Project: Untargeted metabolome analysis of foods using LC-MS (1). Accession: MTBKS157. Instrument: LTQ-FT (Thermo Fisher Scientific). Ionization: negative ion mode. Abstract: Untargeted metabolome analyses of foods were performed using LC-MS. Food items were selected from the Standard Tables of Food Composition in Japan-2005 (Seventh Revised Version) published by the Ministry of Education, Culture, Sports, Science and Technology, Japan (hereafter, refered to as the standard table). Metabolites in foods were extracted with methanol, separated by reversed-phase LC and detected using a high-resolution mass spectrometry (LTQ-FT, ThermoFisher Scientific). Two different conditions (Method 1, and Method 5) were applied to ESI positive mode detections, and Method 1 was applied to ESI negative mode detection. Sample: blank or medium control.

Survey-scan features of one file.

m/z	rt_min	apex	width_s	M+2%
570.199	94.02	2.5e3	22	-
804.507	94.07	4.2e3	22	12
786.445	94.07	3.2e3	22	-
613.804	94.07	2.7e3	19	-
1088.797	94.07	2.2e3	15	-
357.247	94.17	3.2e3	31	-
690.543	94.28	3.1e3	57	-
789.186	94.28	2.2e3	28	-
784.449	94.32	5.4e3	12	-
854.489	94.32	4.5e3	16	-
690.505	94.32	2.6e3	12	-
620.181	94.32	2.6e3	16	-
613.786	94.32	2.2e3	29	-
690.518	94.32	2.1e3	46	-
325.184	94.43	4.1e3	16	-
339.200	94.43	2.4e3	31	-
315.254	94.43	2.0e3	38	-
481.974	94.54	3.2e3	69	-
544.967	94.70	6.5e3	78	-
357.247	94.70	3.6e3	64	-
480.970	94.76	4.1e4	69	-
339.236	94.76	4.6e3	54	-
407.266	94.88	7.2e3	40	-
690.529	94.99	2.2e3	27	-
271.228	95.21	9.2e3	54	-
325.184	95.27	4.9e3	50	-
690.560	95.27	2.0e3	47	-
339.200	95.49	2.8e3	51	-
271.228	95.55	1.1e4	20	-
339.236	95.55	5.0e3	37	-
299.259	95.72	3.9e3	118	-
339.200	95.77	2.3e3	13	-
271.228	95.82	1.5e4	17	-
339.236	95.88	5.2e3	24	-
343.268	95.88	3.8e3	151	-
315.254	96.22	2.2e3	31	-
339.236	96.39	6.2e3	54	-
299.259	96.39	5.3e3	61	-
339.200	96.51	3.0e3	17	-
271.228	96.56	2.9e4	44	-
315.254	96.79	2.6e3	34	-
407.266	96.90	9.1e3	112	-
357.247	96.90	4.1e3	118	-
647.493	96.90	2.8e3	64	-
271.228	96.95	3.9e4	34	-
611.472	96.95	3.0e3	57	9
679.501	96.95	2.5e3	54	-
633.514	96.95	2.3e3	88	-
325.184	97.01	6.1e3	105	-
339.200	97.07	2.6e3	27	-
613.827	97.07	2.1e3	14	-
315.254	97.13	3.0e3	50	-
690.557	97.18	2.0e3	74	-
613.820	97.35	2.0e3	37	-
299.259	97.51	6.4e3	44	-
339.200	97.57	2.7e3	14	-
407.266	97.62	1.1e4	67	-
299.259	97.85	6.7e3	27	-
315.254	98.07	3.4e3	34	-
467.233	98.13	3.7e3	222	-
613.848	98.24	2.3e3	40	-
690.572	98.24	2.3e3	37	-
407.266	98.29	1.2e4	17	-
339.236	98.29	4.2e3	20	-
267.233	98.29	2.3e3	77	-
339.236	98.47	4.0e3	37	-
613.838	98.52	2.1e3	37	-
315.254	98.58	3.7e3	20	-
299.259	98.69	9.3e3	30	-
613.828	98.69	2.2e3	34	-
339.200	98.74	3.0e3	27	-
300.263	99.08	2.1e3	108	-
339.236	99.14	3.6e3	20	-
315.254	99.19	5.7e3	37	-
339.200	99.19	3.4e3	17	-
299.259	99.25	1.2e4	14	-
253.254	99.25	3.1e3	121	-
339.200	99.42	2.9e3	13	-
723.109	99.70	3.7e3	20	63
750.128	99.70	2.0e3	23	39
854.490	99.81	2.6e3	23	-
690.507	99.81	2.1e3	30	-
339.200	100.03	3.9e3	16	-
613.814	100.08	2.3e3	18	-
789.178	100.08	2.1e3	14	-
265.148	100.13	1.4e4	70	-
298.247	100.13	3.0e3	34	-
312.172	100.13	2.8e3	41	-
297.153	100.18	7.6e3	135	-
444.245	100.18	2.3e3	9	-
613.786	100.22	3.4e3	27	-
799.535	100.27	2.5e3	45	-
444.227	100.27	2.1e3	14	-
613.802	100.36	4.8e3	29	-
403.253	100.36	3.3e3	147	-
552.420	100.36	3.3e3	43	-
517.349	100.36	2.0e3	124	-
454.274	100.40	6.6e3	32	-
789.166	100.40	3.6e3	29	-
439.220	100.40	2.6e3	41	-
460.353	100.40	2.1e3	43	-
446.243	100.40	2.1e3	13	-
285.244	100.44	8.0e3	27	-
461.235	100.44	6.4e3	112	32
357.247	100.44	5.2e3	93	-
787.450	100.44	5.0e3	115	-
444.246	100.44	4.6e3	19	-
521.220	100.44	3.6e3	59	-
841.134	100.44	2.6e3	54	-
430.248	100.44	2.6e3	27	-
421.263	100.49	4.0e3	147	-
690.495	100.49	4.0e3	16	-
789.131	100.49	3.0e3	37	-
520.340	100.49	2.5e3	67	-
397.255	100.53	1.7e4	91	-
407.284	100.53	7.6e3	83	-
445.221	100.53	4.7e3	107	-
353.216	100.53	3.9e3	137	-
255.197	100.53	2.5e3	43	-
331.249	100.53	2.2e3	120	-
407.266	100.58	2.8e4	35	-
311.169	100.58	1.9e4	96	4
429.245	100.58	1.5e4	96	-
285.244	100.58	1.0e4	16	-
411.234	100.58	8.6e3	174	45
457.204	100.58	3.9e3	91	-
788.442	100.58	2.1e3	72	-
444.246	100.62	5.3e3	13	-
613.788	100.62	5.3e3	48	-
693.517	100.62	3.8e3	26	-
552.409	100.62	3.4e3	63	-
425.214	100.62	2.8e3	67	-
531.249	100.62	2.7e3	40	-
394.585	100.62	2.6e3	59	-
647.529	100.62	2.3e3	29	-
460.343	100.62	2.2e3	57	-
655.423	100.62	2.0e3	11	-
443.224	100.67	1.3e4	131	-
789.152	100.67	3.4e3	66	-
435.243	100.67	2.7e3	126	-
446.243	100.67	2.5e3	24	-
394.580	100.67	2.4e3	72	-
424.933	100.67	2.4e3	57	-
489.194	100.67	2.1e3	61	-
920.671	100.67	2.1e3	32	-
315.254	100.71	2.2e4	46	-
784.450	100.71	1.7e4	129	62
325.185	100.71	1.5e4	161	-
339.236	100.71	6.6e3	194	-
431.242	100.71	5.5e3	134	-
430.248	100.71	2.7e3	21	-
403.216	100.71	2.0e3	102	-
371.226	100.75	2.5e3	108	-
467.233	100.80	1.0e4	219	-
475.214	100.80	5.3e3	120	-
690.508	100.80	4.9e3	60	-
389.237	100.80	3.1e3	152	-
389.273	100.80	2.1e3	83	-
473.253	100.84	2.3e3	165	-
467.251	100.89	2.3e3	94	-
454.275	101.02	8.1e3	59	-
339.200	101.02	6.9e3	166	-
690.521	101.02	5.2e3	27	-
424.946	101.02	2.7e3	16	-
446.243	101.02	2.5e3	16	-
502.206	101.02	2.0e3	37	-
594.964	101.07	3.1e4	54	-
530.968	101.11	3.3e4	56	-
315.254	101.16	2.9e4	16	-
690.539	101.16	4.2e3	13	-
444.228	101.16	2.4e3	109	-
789.185	101.20	3.1e3	16	-
297.244	101.25	3.8e4	38	-
690.562	101.25	4.1e3	14	-
678.553	101.25	2.4e3	67	-
613.824	101.29	4.8e3	16	-
613.834	101.29	4.0e3	22	-
531.971	101.29	3.4e3	62	-
552.453	101.29	2.8e3	16	-
394.604	101.29	2.4e3	14	-
424.964	101.29	2.4e3	19	-
485.253	101.43	2.6e3	83	-
299.259	101.47	4.5e4	75	-
407.266	101.47	4.4e4	59	-
690.523	101.47	4.8e3	29	-
613.801	101.47	4.7e3	21	-
446.243	101.47	3.1e3	32	-
424.945	101.47	2.5e3	11	-
394.592	101.47	2.4e3	16	-
690.511	101.52	4.6e3	11	-
552.415	101.52	2.7e3	16	-
357.247	101.56	4.1e3	74	-
389.255	101.56	2.2e3	156	-
520.340	101.61	2.3e3	27	-
383.242	101.65	3.0e3	61	-
552.434	101.65	3.0e3	59	-
733.458	101.65	2.1e3	147	-
253.254	101.69	3.7e4	21	-
723.510	101.69	4.0e3	54	-
737.489	101.69	2.1e3	91	-
705.499	101.74	3.2e3	70	-
424.961	101.74	2.4e3	13	-
460.370	101.74	2.1e3	19	-
673.509	101.74	2.1e3	83	-
315.254	101.78	9.0e4	27	1
723.528	101.78	5.5e4	27	5
311.169	101.78	1.9e4	21	-
691.520	101.78	1.2e4	35	5
454.275	101.78	1.0e4	32	-
678.544	101.78	5.5e3	32	-
631.516	101.78	3.1e3	24	-
783.495	101.78	2.5e3	27	-
571.350	101.78	2.3e3	19	-
957.838	101.78	2.2e3	24	-
297.244	101.83	2.5e4	24	-
709.530	101.83	5.8e3	45	-
690.537	101.83	5.6e3	24	-
613.813	101.83	5.2e3	18	-
789.182	101.83	3.8e3	16	-
552.441	101.83	3.4e3	29	-
424.950	101.83	2.8e3	24	-
409.263	101.83	2.7e3	85	-
394.598	101.83	2.6e3	21	-
824.147	101.87	6.7e3	13	36
797.128	101.87	6.1e3	11	76
659.530	101.87	3.1e3	69	-
429.245	101.92	1.1e4	80	-
425.240	101.92	7.6e3	75	-
552.450	102.00	3.0e3	27	-
733.549	102.00	3.0e3	189	-
719.443	102.00	2.9e3	148	-
454.275	102.09	1.1e4	18	-
690.561	102.09	4.6e3	24	-
613.835	102.09	4.4e3	24	-
789.208	102.09	3.4e3	16	-
446.243	102.09	3.0e3	40	-
394.608	102.09	2.2e3	16	-
444.246	102.13	8.4e3	115	-
313.239	102.13	4.0e3	147	-
299.259	102.18	9.7e4	40	-
643.535	102.18	2.3e3	56	-
311.169	102.22	1.8e4	53	-
585.366	102.32	5.4e3	22	-
690.535	102.32	5.2e3	29	-
613.810	102.32	5.1e3	16	-
446.242	102.32	3.1e3	19	-
552.431	102.32	3.1e3	29	-
394.593	102.32	2.6e3	24	-
1381.038	102.32	2.6e3	27	-
424.945	102.32	2.5e3	45	-
411.349	102.32	2.2e3	21	-
454.275	102.40	1.4e4	27	-
457.318	102.40	5.6e3	19	-
677.486	102.40	2.6e3	48	-
269.212	102.45	4.5e3	43	-
721.494	102.45	2.0e3	18	-
797.128	102.49	1.8e4	13	57
675.525	102.49	1.3e4	45	-
824.147	102.49	1.2e4	13	38
807.157	102.49	5.4e3	13	48
353.216	102.49	2.4e3	78	-
325.257	102.49	2.4e3	164	-
394.601	102.49	2.4e3	16	-
399.252	102.53	5.9e3	198	-
446.243	102.53	3.2e3	29	-
621.508	102.53	2.5e3	29	-
645.550	102.53	2.3e3	48	-
299.259	102.58	1.9e5	24	1
707.533	102.58	8.4e4	37	11
661.545	102.58	4.0e4	32	7
367.247	102.58	4.6e3	37	-
689.504	102.58	3.9e3	45	-
759.638	102.58	2.9e3	26	-
703.575	102.58	2.3e3	37	-
297.244	102.62	4.9e3	59	-
676.528	102.62	4.4e3	37	-
639.504	102.62	3.9e3	45	-
625.524	102.62	3.5e3	37	-
671.494	102.62	3.2e3	43	-
837.615	102.62	3.1e3	29	-
690.507	102.62	3.1e3	24	-
343.268	102.67	6.7e3	195	-
407.284	102.67	5.8e3	29	-
941.842	102.67	5.4e3	32	22
690.519	102.67	4.8e3	45	-
613.797	102.67	4.6e3	29	-
657.514	102.67	4.2e3	43	-
767.500	102.67	3.9e3	32	-
707.518	102.67	3.6e3	53	-
737.509	102.67	2.4e3	85	-
705.554	102.67	2.1e3	37	-
397.255	102.71	1.9e4	110	-
693.535	102.71	3.7e3	53	-
465.254	102.71	2.3e3	159	-
295.228	102.71	2.2e3	35	-
973.833	102.71	2.0e3	58	-
424.953	102.76	2.3e3	75	-
454.275	102.80	1.2e4	19	-
705.518	102.80	3.7e3	37	-
394.596	102.80	2.7e3	16	-
444.246	102.85	1.0e4	24	-
613.810	102.85	4.8e3	11	-
552.436	102.85	3.1e3	16	-
520.342	102.85	2.8e3	131	-
424.949	102.85	2.8e3	16	-
1381.029	102.85	2.7e3	19	-
565.343	102.89	4.5e3	198	-
733.531	102.89	2.4e3	150	-
513.239	102.94	5.6e3	196	-
701.559	102.94	2.3e3	88	-
597.315	102.98	4.6e3	246	-
407.266	103.03	6.1e4	126	-
447.297	103.03	3.9e3	110	-
389.237	103.03	2.0e3	41	-
613.839	103.12	4.5e3	22	-
552.456	103.12	2.9e3	14	-
424.967	103.12	2.2e3	19	-
409.263	103.16	3.0e3	106	-
445.240	103.21	2.3e4	150	6
613.811	103.21	3.4e3	27	-
444.246	103.25	1.1e4	41	-
613.831	103.25	4.2e3	41	-
552.448	103.25	3.3e3	52	-
574.329	103.25	2.9e3	198	-
711.537	103.25	2.3e3	150	-
470.262	103.30	6.9e3	79	-
765.558	103.30	3.8e3	182	-
453.271	103.34	8.1e4	199	5
408.269	103.34	1.0e4	177	-
789.195	103.34	3.6e3	65	-
443.243	103.39	6.9e4	148	-
613.822	103.39	4.6e3	25	-
690.548	103.39	4.5e3	38	-
701.542	103.39	2.1e3	190	-
1348.939	103.39	2.1e3	19	-
446.243	103.43	4.7e3	22	-
613.849	103.43	3.5e3	22	-
503.210	103.43	2.9e3	154	-
779.519	103.43	2.5e3	113	-
424.961	103.48	2.4e3	36	-
394.607	103.48	2.0e3	36	-
613.397	103.57	3.4e3	25	-
755.529	103.66	4.2e3	148	-
446.243	103.66	2.5e3	31	-
313.239	103.66	2.1e3	36	-
804.508	103.76	1.4e4	99	-
794.479	103.76	1.1e4	60	32
1078.772	103.76	8.6e3	45	37
1088.800	103.76	6.4e3	17	30
785.454	103.76	5.5e3	42	-
789.172	103.76	2.7e3	17	-
788.443	103.76	2.3e3	11	-
485.349	103.80	2.5e3	20	-
613.794	103.80	2.1e3	22	-
573.325	103.85	1.4e4	270	-
690.523	103.85	3.9e3	14	-
613.801	103.85	3.7e3	20	-
552.421	103.85	2.6e3	26	-
394.590	103.85	2.2e3	57	-
688.583	103.90	7.9e3	166	-
741.531	103.95	2.7e3	195	-
517.262	103.99	4.9e3	220	-
439.284	104.04	3.7e3	219	-
613.836	104.04	2.2e3	20	-
690.563	104.04	2.2e3	20	-
575.322	104.09	5.7e3	244	-
690.549	104.09	3.1e3	28	-
898.168	104.18	4.5e3	17	72
871.148	104.18	2.9e3	17	92
690.537	104.28	4.1e3	48	-
613.810	104.28	4.0e3	31	-
552.430	104.28	2.8e3	31	-
424.946	104.28	2.3e3	26	-
311.169	104.32	9.7e3	46	-
519.337	104.37	9.0e3	241	-
454.275	104.37	3.7e3	37	-
444.246	104.56	2.8e3	29	-
600.344	104.66	5.4e3	134	-
789.193	104.66	2.5e3	34	-
499.365	104.66	2.3e3	23	-
424.955	104.66	2.1e3	20	-
394.602	104.66	2.0e3	20	-
583.353	104.71	3.3e3	217	-
710.544	104.71	2.3e3	219	-
1238.288	104.71	2.1e3	57	-
503.282	104.71	2.0e3	80	-
747.547	104.75	2.2e3	161	-
613.802	104.80	3.6e3	46	-
687.580	104.85	2.2e4	161	-
871.148	104.85	1.0e4	14	76
898.167	104.85	9.0e3	14	58
471.274	104.85	5.2e3	201	-
463.275	104.85	4.6e3	255	-
881.177	104.85	4.2e3	17	38
497.344	104.85	2.9e3	185	-
519.259	104.85	2.3e3	177	-
495.347	104.90	7.4e3	203	-
454.275	104.90	2.7e3	12	-
675.668	104.90	2.5e3	118	-
678.554	104.95	7.7e3	132	-
